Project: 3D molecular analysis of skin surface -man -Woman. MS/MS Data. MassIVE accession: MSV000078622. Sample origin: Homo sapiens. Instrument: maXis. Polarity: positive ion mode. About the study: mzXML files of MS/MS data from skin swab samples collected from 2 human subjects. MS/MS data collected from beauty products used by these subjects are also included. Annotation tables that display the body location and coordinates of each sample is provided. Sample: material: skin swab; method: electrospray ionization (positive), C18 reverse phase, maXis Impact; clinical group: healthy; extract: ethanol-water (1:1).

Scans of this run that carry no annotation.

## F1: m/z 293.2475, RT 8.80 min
mz <- c(160.133, 161.139, 167.030, 194.089, 198.094, 219.212, 237.104, 259.240, 266.299, 291.153, 291.204, 293.245)
intensity <- c(100, 14, 14, 10, 11, 13, 16, 14, 15, 10, 3, 27)

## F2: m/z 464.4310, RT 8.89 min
mz <- c(117.086, 135.003, 144.133, 165.163, 175.134, 187.994, 195.039, 195.117, 197.238, 255.266, 285.281, 293.161, 299.141, 313.316, 314.312, 327.226, 355.403, 357.142, 380.093, 400.096, 405.388, 413.231, 413.996, 447.402, 447.472, 448.404, 448.416, 461.366)
intensity <- c(23, 22, 22, 17, 22, 31, 21, 17, 34, 41, 23, 17, 18, 42, 26, 21, 21, 19, 22, 27, 21, 22, 17, 100, 23, 21, 26, 18)

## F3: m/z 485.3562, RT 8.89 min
mz <- c(90.969, 135.006, 150.972, 167.108, 173.083, 216.917, 386.467, 393.933, 445.890, 482.249, 482.312, 482.533, 483.259, 483.307, 483.352, 485.355)
intensity <- c(37, 26, 37, 39, 9, 33, 33, 33, 5, 24, 51, 31, 49, 28, 44, 100)

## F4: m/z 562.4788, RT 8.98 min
mz <- c(105.069, 132.986, 173.080, 213.032, 217.080, 217.236, 227.204, 270.970, 315.007, 323.141, 324.284, 355.151, 359.029, 381.238, 425.260, 427.026, 476.887, 493.236, 497.276, 519.519, 520.926, 544.355, 551.992, 559.380, 560.210, 560.395, 560.885, 562.476)
intensity <- c(17, 10, 17, 11, 16, 13, 10, 15, 14, 15, 13, 15, 13, 12, 10, 18, 14, 12, 12, 11, 12, 16, 14, 21, 11, 16, 19, 100)

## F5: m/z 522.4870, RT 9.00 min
mz <- c(109.101, 134.997, 164.989, 184.888, 207.036, 223.994, 239.233, 266.244, 280.271, 281.266, 285.274, 315.001, 315.354, 357.278, 372.887, 377.227, 381.297, 383.901, 386.088, 397.305, 406.899, 409.022, 504.494, 504.662, 507.491, 519.347, 520.327, 522.490)
intensity <- c(33, 30, 42, 32, 38, 39, 47, 39, 36, 73, 37, 45, 38, 35, 49, 39, 38, 32, 50, 38, 34, 52, 45, 39, 33, 50, 47, 100)

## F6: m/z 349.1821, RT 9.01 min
mz <- c(105.071, 112.918, 195.011, 213.070, 218.179, 218.867, 235.138, 255.139, 281.202, 308.266, 311.313, 329.140, 334.892, 347.178, 347.295, 349.187)
intensity <- c(17, 26, 19, 31, 23, 29, 34, 30, 25, 24, 29, 31, 21, 21, 25, 100)

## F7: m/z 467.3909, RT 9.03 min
mz <- c(135.004, 137.056, 181.046, 185.920, 204.996, 243.233, 261.878, 265.962, 270.980, 292.677, 312.828, 314.997, 317.010, 335.052, 363.216, 382.156, 383.168, 399.136, 401.901, 403.178, 416.320, 425.375, 450.111, 450.547, 464.221, 464.354, 465.368, 467.389)
intensity <- c(11, 13, 9, 10, 11, 9, 11, 11, 9, 10, 10, 9, 9, 9, 12, 9, 10, 12, 11, 11, 12, 12, 9, 9, 10, 13, 61, 100)

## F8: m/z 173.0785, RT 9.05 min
mz <- c(101.866, 138.980, 142.000, 160.924, 173.079)
intensity <- c(5, 8, 9, 7, 100)

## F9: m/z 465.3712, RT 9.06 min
mz <- c(135.002, 259.074, 260.932, 269.972, 270.967, 304.896, 305.960, 353.230, 354.998, 364.898, 375.085, 377.030, 407.133, 418.348, 421.444, 421.996, 426.164, 463.182, 463.312, 463.356, 463.776, 465.371)
intensity <- c(29, 38, 35, 29, 27, 24, 33, 26, 35, 20, 31, 26, 48, 19, 12, 23, 29, 32, 69, 8, 42, 100)

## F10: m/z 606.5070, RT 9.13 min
mz <- c(141.159, 183.095, 191.029, 256.910, 268.963, 270.984, 295.106, 299.967, 304.924, 401.314, 401.953, 421.244, 435.221, 450.973, 468.920, 514.352, 518.431, 526.931, 535.951, 537.242, 568.897, 596.510, 600.454, 601.444, 603.420, 604.034, 604.337, 606.509)
intensity <- c(57, 49, 64, 51, 75, 51, 51, 59, 51, 65, 48, 70, 52, 46, 58, 64, 49, 72, 59, 55, 78, 100, 59, 51, 84, 65, 46, 54)

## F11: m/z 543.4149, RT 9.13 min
mz <- c(97.102, 135.002, 235.981, 257.248, 270.978, 271.131, 286.267, 319.147, 326.985, 337.995, 339.079, 345.297, 345.852, 361.220, 362.928, 375.062, 406.326, 406.932, 406.960, 431.088, 458.949, 464.183, 474.935, 494.896, 540.874, 541.119, 541.212, 541.258)
intensity <- c(63, 100, 45, 53, 96, 41, 35, 47, 41, 40, 41, 43, 54, 63, 53, 42, 41, 47, 59, 46, 39, 42, 46, 48, 49, 43, 82, 46)

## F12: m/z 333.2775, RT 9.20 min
mz <- c(104.132, 109.982, 129.989, 208.249, 224.882, 259.080, 266.111, 267.034, 282.956, 312.083, 312.874, 313.272, 321.741, 331.100, 331.220)
intensity <- c(33, 47, 38, 47, 37, 60, 45, 17, 30, 47, 42, 33, 38, 100, 64)

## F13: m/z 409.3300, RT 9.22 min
mz <- c(95.081, 111.112, 135.002, 202.984, 216.922, 219.088, 241.155, 270.987, 271.019, 271.993, 279.203, 341.417, 342.053, 343.251, 343.277, 345.315, 347.085, 348.057, 367.194, 367.301, 371.156, 372.729, 374.360, 376.427, 407.180, 407.269, 407.377, 409.328)
intensity <- c(5, 5, 14, 6, 5, 2, 2, 10, 6, 2, 5, 5, 4, 5, 4, 4, 6, 7, 5, 5, 3, 2, 5, 3, 7, 6, 4, 100)

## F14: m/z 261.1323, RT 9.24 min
mz <- c(122.094, 134.997, 148.095, 150.925, 188.141, 192.832, 198.114, 227.000, 259.072, 259.115, 261.129)
intensity <- c(11, 11, 7, 2, 8, 4, 6, 10, 9, 6, 100)

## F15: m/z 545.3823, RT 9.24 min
mz <- c(135.002, 173.153, 221.223, 226.961, 235.941, 270.977, 276.956, 297.899, 301.154, 315.004, 332.075, 338.965, 339.049, 354.005, 406.952, 410.996, 474.939, 475.949, 479.909, 509.470, 529.863, 542.332, 542.606, 542.891, 542.922, 543.023, 543.387, 545.390)
intensity <- c(55, 21, 15, 19, 20, 19, 19, 16, 15, 21, 15, 19, 26, 18, 20, 18, 17, 19, 17, 22, 19, 23, 27, 20, 18, 23, 74, 100)

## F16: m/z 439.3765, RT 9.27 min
mz <- c(127.045, 135.006, 207.211, 216.925, 271.980, 279.030, 304.970, 320.364, 369.050, 369.199, 371.169, 382.206, 391.373, 431.207, 436.073, 436.713, 437.231, 439.376)
intensity <- c(13, 23, 13, 12, 13, 19, 15, 11, 8, 14, 20, 18, 9, 22, 9, 21, 80, 100)

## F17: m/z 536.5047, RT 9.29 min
mz <- c(109.097, 118.066, 121.931, 222.222, 226.949, 239.261, 256.269, 272.818, 280.262, 292.973, 298.273, 309.294, 315.004, 334.811, 354.866, 357.063, 387.132, 397.254, 401.242, 440.982, 472.002, 485.150, 494.086, 502.469, 518.491, 518.630, 519.502, 536.498)
intensity <- c(34, 36, 22, 32, 25, 34, 20, 22, 100, 23, 63, 25, 20, 28, 25, 23, 27, 23, 22, 28, 26, 23, 22, 20, 44, 35, 30, 76)

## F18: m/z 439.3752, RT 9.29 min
mz <- c(97.993, 142.073, 150.017, 160.919, 200.048, 216.928, 237.068, 271.193, 271.990, 276.168, 277.280, 305.960, 337.252, 350.348, 351.788, 354.949, 375.243, 379.255, 381.188, 408.841, 422.363, 437.238, 437.370, 439.377)
intensity <- c(17, 17, 19, 22, 22, 19, 17, 8, 19, 12, 9, 13, 24, 16, 14, 15, 15, 19, 15, 18, 15, 100, 14, 81)

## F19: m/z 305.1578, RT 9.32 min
mz <- c(133.089, 160.899, 210.132, 231.072, 245.067, 263.831, 303.108, 303.181, 305.159)
intensity <- c(30, 30, 31, 23, 27, 4, 56, 25, 100)

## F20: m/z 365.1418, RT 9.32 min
mz <- c(102.137, 158.964, 203.055, 226.949, 233.076, 241.222, 260.938, 319.189, 331.129, 363.152, 363.275)
intensity <- c(86, 93, 70, 77, 95, 55, 70, 98, 98, 91, 100)

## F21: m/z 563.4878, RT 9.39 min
mz <- c(97.096, 117.089, 119.091, 126.131, 127.141, 141.159, 175.136, 197.224, 226.946, 233.174, 252.957, 255.270, 256.278, 272.982, 313.314, 314.310, 324.291, 371.367, 426.090, 430.947, 529.822, 543.761, 560.394, 560.447, 561.292, 561.348, 561.401, 563.482)
intensity <- c(36, 100, 51, 47, 40, 45, 42, 93, 50, 36, 29, 54, 51, 32, 88, 39, 35, 32, 34, 34, 43, 49, 43, 41, 56, 36, 31, 68)

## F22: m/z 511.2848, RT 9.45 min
mz <- c(117.060, 119.082, 130.073, 142.900, 142.938, 143.944, 144.874, 144.942, 221.155, 307.194, 312.044, 351.206, 444.261, 465.359, 498.782, 508.337, 508.393, 509.215, 509.373, 509.417, 509.453, 511.282)
intensity <- c(6, 5, 6, 5, 100, 3, 4, 5, 4, 5, 3, 6, 4, 4, 4, 4, 5, 3, 5, 3, 4, 18)

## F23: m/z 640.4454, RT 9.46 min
mz <- c(210.929, 222.878, 255.028, 301.721, 311.303, 333.012, 375.201, 552.933, 569.030, 574.485, 596.258, 597.267, 598.344, 604.318, 610.803, 619.505, 623.947, 626.022, 637.085, 637.211, 637.259, 637.959, 637.977, 638.092, 638.236, 638.482, 638.917, 640.442)
intensity <- c(6, 12, 7, 7, 6, 5, 7, 6, 5, 5, 8, 5, 5, 5, 5, 5, 9, 6, 9, 6, 7, 5, 5, 8, 5, 7, 6, 100)

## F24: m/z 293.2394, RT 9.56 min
mz <- c(98.091, 133.878, 140.109, 142.121, 158.964, 158.991, 160.132, 161.133, 218.188, 226.953, 229.155, 249.154, 273.210, 274.002, 274.204, 291.140, 293.243)
intensity <- c(20, 15, 24, 15, 36, 6, 100, 16, 19, 13, 11, 18, 16, 19, 13, 21, 97)

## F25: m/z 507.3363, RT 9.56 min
mz <- c(128.957, 141.922, 142.940, 210.808, 226.949, 242.985, 297.216, 301.110, 323.990, 329.263, 331.155, 337.077, 369.995, 370.037, 381.344, 401.291, 437.238, 438.371, 439.164, 461.003, 465.312, 469.334, 504.336, 504.812, 505.092, 505.277, 505.324, 507.329)
intensity <- c(19, 23, 100, 15, 14, 20, 21, 21, 15, 6, 11, 18, 5, 10, 22, 16, 11, 19, 18, 7, 12, 15, 16, 19, 14, 16, 17, 100)

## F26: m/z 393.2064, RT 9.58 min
mz <- c(129.079, 149.019, 159.006, 226.946, 301.894, 312.051, 325.126, 332.307, 335.223, 348.254, 355.761, 390.146, 391.172, 391.224)
intensity <- c(84, 98, 50, 89, 52, 52, 89, 55, 93, 91, 11, 45, 100, 89)

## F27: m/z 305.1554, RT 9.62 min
mz <- c(93.931, 118.893, 196.213, 292.006, 303.092, 303.136, 305.158)
intensity <- c(2, 2, 17, 7, 12, 10, 100)

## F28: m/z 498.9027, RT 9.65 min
mz <- c(226.954, 271.229, 307.965, 317.084, 324.900, 345.060, 349.265, 360.025, 362.935, 363.910, 367.075, 382.335, 411.929, 425.284, 430.905, 431.926, 432.924, 435.233, 441.229, 462.302, 463.771, 492.927, 496.244, 496.340, 497.236, 497.285, 497.369, 497.398)
intensity <- c(100, 72, 46, 47, 34, 72, 64, 40, 45, 45, 36, 46, 40, 63, 44, 29, 40, 52, 60, 54, 46, 49, 84, 49, 35, 31, 55, 46)

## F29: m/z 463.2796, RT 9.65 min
mz <- c(196.057, 226.951, 230.215, 236.008, 257.034, 257.771, 257.874, 270.983, 272.072, 281.091, 294.931, 296.115, 315.244, 330.973, 355.361, 373.894, 393.111, 393.202, 394.885, 418.963, 460.165, 460.780, 461.117, 461.186, 461.322)
intensity <- c(33, 70, 9, 56, 70, 100, 13, 59, 89, 100, 56, 65, 50, 74, 74, 52, 52, 96, 56, 70, 65, 82, 50, 54, 96)

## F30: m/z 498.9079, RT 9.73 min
mz <- c(135.002, 137.007, 158.964, 200.125, 226.952, 229.029, 294.943, 298.034, 315.998, 353.197, 362.931, 363.212, 365.930, 376.119, 383.200, 420.191, 430.912, 431.912, 439.250, 455.146, 457.148, 458.941, 496.380, 497.090, 497.206, 497.254, 497.330, 497.365)
intensity <- c(23, 29, 21, 23, 59, 30, 32, 46, 36, 29, 46, 28, 18, 14, 21, 26, 100, 13, 23, 32, 20, 33, 35, 20, 29, 35, 13, 20)

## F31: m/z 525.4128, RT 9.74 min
mz <- c(122.006, 149.951, 158.914, 220.074, 243.128, 249.723, 304.976, 320.946, 347.119, 354.264, 362.928, 392.935, 420.073, 437.159, 438.429, 439.197, 441.799, 451.374, 452.455, 455.163, 458.916, 482.171, 485.410, 511.828, 522.591, 523.371, 523.803, 525.414)
intensity <- c(2, 4, 3, 2, 2, 2, 2, 2, 2, 3, 2, 3, 2, 3, 3, 2, 3, 3, 3, 2, 2, 3, 2, 2, 3, 2, 2, 100)

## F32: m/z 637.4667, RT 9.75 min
mz <- c(111.041, 135.001, 158.969, 164.921, 222.876, 226.948, 237.151, 271.000, 297.227, 350.942, 362.935, 385.221, 509.428, 533.986, 614.070, 616.069, 634.086, 634.419, 634.893, 635.364, 635.886, 637.464)
intensity <- c(17, 25, 21, 23, 38, 56, 17, 17, 18, 20, 21, 28, 22, 22, 20, 26, 35, 19, 22, 27, 24, 100)

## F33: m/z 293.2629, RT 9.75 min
mz <- c(105.879, 131.891, 158.960, 159.937, 160.133, 161.138, 162.136, 163.210, 212.142, 226.003, 226.963, 263.162, 274.218, 275.342, 282.037, 291.133)
intensity <- c(12, 10, 37, 11, 100, 26, 11, 5, 13, 12, 16, 16, 14, 5, 15, 11)

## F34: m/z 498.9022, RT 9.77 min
mz <- c(196.111, 226.950, 227.965, 245.165, 267.194, 275.118, 294.949, 333.106, 362.922, 363.315, 429.326, 433.211, 441.807, 444.371, 458.937, 496.310, 496.377, 496.851, 497.232, 497.316, 497.397)
intensity <- c(18, 100, 23, 10, 13, 16, 22, 21, 28, 7, 18, 15, 20, 8, 12, 20, 11, 7, 17, 20, 20)

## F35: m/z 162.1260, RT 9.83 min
mz <- c(101.018, 116.929, 121.084, 131.069, 132.070, 133.078, 134.096, 135.102, 145.076, 146.093, 147.098, 149.097, 149.116, 155.805, 160.064, 162.129)
intensity <- c(3, 26, 20, 17, 29, 25, 22, 28, 19, 93, 31, 9, 21, 39, 24, 100)

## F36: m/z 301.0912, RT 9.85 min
mz <- c(113.057, 177.107, 187.059, 218.226, 223.154, 231.097, 241.034, 253.875, 256.922, 258.878, 278.033, 280.061, 283.214, 299.082, 299.141, 301.091)
intensity <- c(33, 27, 36, 43, 43, 41, 47, 19, 31, 20, 33, 50, 52, 20, 38, 100)

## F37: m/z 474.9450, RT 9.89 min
mz <- c(78.927, 135.002, 135.958, 148.861, 173.085, 184.890, 189.242, 216.219, 226.963, 270.980, 271.924, 291.007, 309.985, 310.965, 338.968, 341.020, 341.880, 411.420, 417.371, 458.970, 472.244, 472.335, 473.196, 473.235, 473.310, 473.350)
intensity <- c(27, 91, 18, 3, 34, 19, 34, 3, 30, 100, 23, 16, 27, 19, 25, 18, 19, 23, 18, 27, 34, 50, 19, 14, 30, 52)

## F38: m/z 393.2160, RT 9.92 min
mz <- c(134.999, 167.038, 173.080, 251.316, 325.198, 357.834, 369.095, 372.802, 387.982, 391.179, 393.211)
intensity <- c(10, 13, 16, 6, 6, 14, 10, 14, 8, 12, 100)

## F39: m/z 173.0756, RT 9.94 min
mz <- c(119.073, 145.076, 157.085, 158.966, 173.078)
intensity <- c(12, 16, 12, 12, 100)

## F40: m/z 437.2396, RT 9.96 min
mz <- c(100.088, 200.814, 301.205, 377.331, 395.941, 435.270)
intensity <- c(72, 30, 100, 79, 77, 79)

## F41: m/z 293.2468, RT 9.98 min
mz <- c(90.967, 96.073, 107.967, 140.105, 158.021, 158.963, 159.964, 160.132, 160.894, 177.897, 192.871, 226.949, 249.018, 273.225, 291.139)
intensity <- c(11, 23, 16, 22, 19, 37, 22, 100, 11, 7, 11, 28, 15, 23, 18)

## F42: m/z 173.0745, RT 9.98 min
mz <- c(145.085, 158.076, 173.078)
intensity <- c(11, 11, 100)

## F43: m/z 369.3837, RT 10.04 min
mz <- c(106.065, 109.103, 112.115, 157.092, 191.161, 207.208, 210.120, 214.001, 220.067, 231.009, 235.245, 248.953, 258.238, 268.262, 288.281, 292.970, 298.968, 301.002, 310.278, 322.959, 324.324, 325.324, 327.092, 329.230, 350.192, 367.167, 367.339, 369.383)
intensity <- c(7, 7, 7, 7, 8, 7, 7, 9, 6, 9, 6, 8, 7, 7, 6, 9, 8, 8, 8, 6, 23, 8, 6, 6, 6, 7, 7, 100)

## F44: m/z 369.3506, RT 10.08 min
mz <- c(111.113, 119.086, 123.116, 135.122, 145.102, 147.113, 149.127, 149.988, 165.987, 177.155, 189.161, 203.171, 215.182, 233.220, 243.224, 245.205, 257.223, 258.228, 261.035, 269.267, 275.058, 280.228, 287.274, 299.027, 327.302, 332.072, 367.115, 367.183)
intensity <- c(44, 61, 59, 54, 48, 48, 44, 45, 58, 45, 51, 51, 47, 44, 46, 44, 51, 61, 47, 51, 51, 53, 100, 47, 54, 64, 46, 58)

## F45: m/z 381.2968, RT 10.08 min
mz <- c(159.959, 242.920, 247.054, 262.110, 292.041, 378.338, 381.297)
intensity <- c(29, 42, 30, 36, 27, 30, 100)

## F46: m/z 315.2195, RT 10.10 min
mz <- c(123.119, 124.843, 133.917, 164.030, 213.015, 220.256, 244.937, 277.221, 290.716, 313.209, 315.223)
intensity <- c(49, 33, 7, 33, 41, 10, 23, 45, 5, 25, 100)

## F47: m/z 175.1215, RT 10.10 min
mz <- c(115.085, 116.067, 116.856, 124.090, 133.096, 146.099, 159.077, 173.080, 175.121)
intensity <- c(15, 14, 20, 19, 21, 18, 40, 100, 24)

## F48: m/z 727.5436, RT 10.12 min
mz <- c(116.078, 134.997, 150.012, 213.038, 247.031, 277.151, 350.915, 354.031, 376.941, 395.882, 411.057, 438.020, 511.822, 633.823, 666.759, 695.906, 703.788, 705.790, 712.978, 714.653, 714.935, 724.085, 724.240, 724.824, 725.151, 725.269, 725.454, 726.041)
intensity <- c(72, 68, 62, 69, 56, 54, 67, 54, 87, 62, 74, 73, 63, 53, 56, 64, 63, 58, 71, 88, 97, 62, 64, 78, 53, 94, 100, 63)

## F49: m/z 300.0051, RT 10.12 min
mz <- c(154.081, 162.050, 225.121, 229.215, 270.116)
intensity <- c(100, 82, 76, 84, 84)
